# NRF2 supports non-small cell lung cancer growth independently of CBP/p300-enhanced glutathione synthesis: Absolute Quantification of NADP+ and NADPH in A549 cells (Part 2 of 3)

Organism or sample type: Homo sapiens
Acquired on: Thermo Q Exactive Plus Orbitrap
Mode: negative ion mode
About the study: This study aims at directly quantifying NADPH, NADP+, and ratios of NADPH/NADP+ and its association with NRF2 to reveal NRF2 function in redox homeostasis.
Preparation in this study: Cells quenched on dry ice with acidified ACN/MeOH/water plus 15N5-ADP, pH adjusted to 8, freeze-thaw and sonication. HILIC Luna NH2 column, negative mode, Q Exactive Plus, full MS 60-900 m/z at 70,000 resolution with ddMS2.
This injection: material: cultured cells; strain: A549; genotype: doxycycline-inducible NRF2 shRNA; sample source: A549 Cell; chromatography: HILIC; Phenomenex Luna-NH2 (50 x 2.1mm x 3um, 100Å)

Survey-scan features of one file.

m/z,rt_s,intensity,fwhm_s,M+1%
195.051,126,3.1e5,7,-
83.025,126,2.9e5,63,-
310.068,126,1.7e5,5,-
433.297,126,1.6e5,9,27
425.147,126,1.2e5,3,-
428.068,126,9.0e4,5,-
586.058,126,7.4e4,5,-
537.344,126,7.0e4,7,-
494.302,126,6.4e4,8,-
157.054,126,5.9e4,6,-
174.059,126,5.9e4,8,-
509.313,126,5.8e4,13,-
203.023,127,4.3e5,30,-
285.101,127,3.1e5,41,15
422.051,127,2.8e5,5,-
235.182,127,1.8e5,89,-
504.055,127,1.7e5,5,14
482.073,127,1.1e5,3,-
523.329,127,1.0e5,7,42
160.008,127,6.2e4,18,-
489.143,127,5.9e4,5,-
497.313,127,2.3e5,24,23
514.303,127,6.8e4,10,-
202.979,127,6.4e4,21,-
133.051,127,8.1e4,12,-
94.981,128,1.3e6,2,-
217.020,128,1.3e5,28,-
84.952,128,9.7e5,6,-
308.073,128,6.0e5,14,-
202.027,128,3.3e5,33,-
359.015,128,2.6e5,27,-
308.082,128,2.0e5,14,-
486.049,128,1.4e5,11,-
157.036,128,9.0e4,3,-
158.046,128,8.9e4,53,-
404.045,129,6.0e5,12,14
247.041,129,1.2e5,18,-
330.054,129,6.0e4,12,-
149.046,129,6.0e4,20,-
254.079,129,1.5e5,10,-
228.099,129,5.9e4,11,-
172.950,129,5.9e4,3,-
76.970,130,4.1e5,2,-
155.947,130,1.1e6,2,-
94.981,130,1.0e6,2,-
99.007,130,3.2e5,5,-
210.089,130,7.6e4,13,-
274.060,130,5.9e4,27,-
328.059,130,1.3e6,15,12
272.089,130,8.6e5,14,12
283.029,130,2.3e5,37,-
344.033,130,9.8e4,11,-
202.979,130,7.6e4,24,-
288.066,130,1.5e5,14,-
80.965,130,6.9e4,7,-
233.155,131,6.0e4,25,-
307.081,131,1.6e6,15,-
84.952,131,1.0e6,1,-
132.983,131,9.6e5,3,-
216.978,131,6.6e4,6,-
155.947,131,1.1e6,2,-
78.959,131,6.2e5,4,-
256.919,131,1.1e5,13,-
132.982,132,1.1e6,17,3
76.970,132,3.8e5,2,-
68.996,132,1.9e5,104,-
306.091,132,1.0e5,12,-
172.966,132,6.6e4,9,-
318.077,133,2.2e5,19,-
350.041,133,1.3e5,17,-
65.015,133,1.0e6,12,-
241.060,133,3.9e5,4,-
216.989,133,2.2e5,16,-
263.042,133,9.5e4,4,-
410.062,133,8.4e4,12,-
202.998,133,5.8e4,8,-
155.947,134,1.2e6,2,-
94.981,134,1.2e6,3,-
76.970,134,3.5e5,2,-
216.981,134,8.2e4,10,-
84.952,135,9.8e5,2,-
309.076,135,7.8e4,13,-
172.950,135,6.6e4,7,-
155.947,135,1.2e6,3,-
73.030,135,5.1e5,20,-
274.087,135,9.2e4,17,-
240.099,135,5.8e4,18,-
84.952,136,8.9e5,3,-
270.926,136,1.7e5,94,-
172.081,137,1.9e5,16,-
76.970,137,3.3e5,1,-
140.012,137,8.0e4,2,-
154.954,137,7.8e4,3,-
76.970,138,3.8e5,4,-
78.959,139,2.8e5,1,-
140.012,139,3.1e5,2,-
140.012,140,3.6e5,2,-
202.030,140,6.1e4,4,-
155.947,140,1.2e6,3,-
60.020,140,5.9e4,6,-
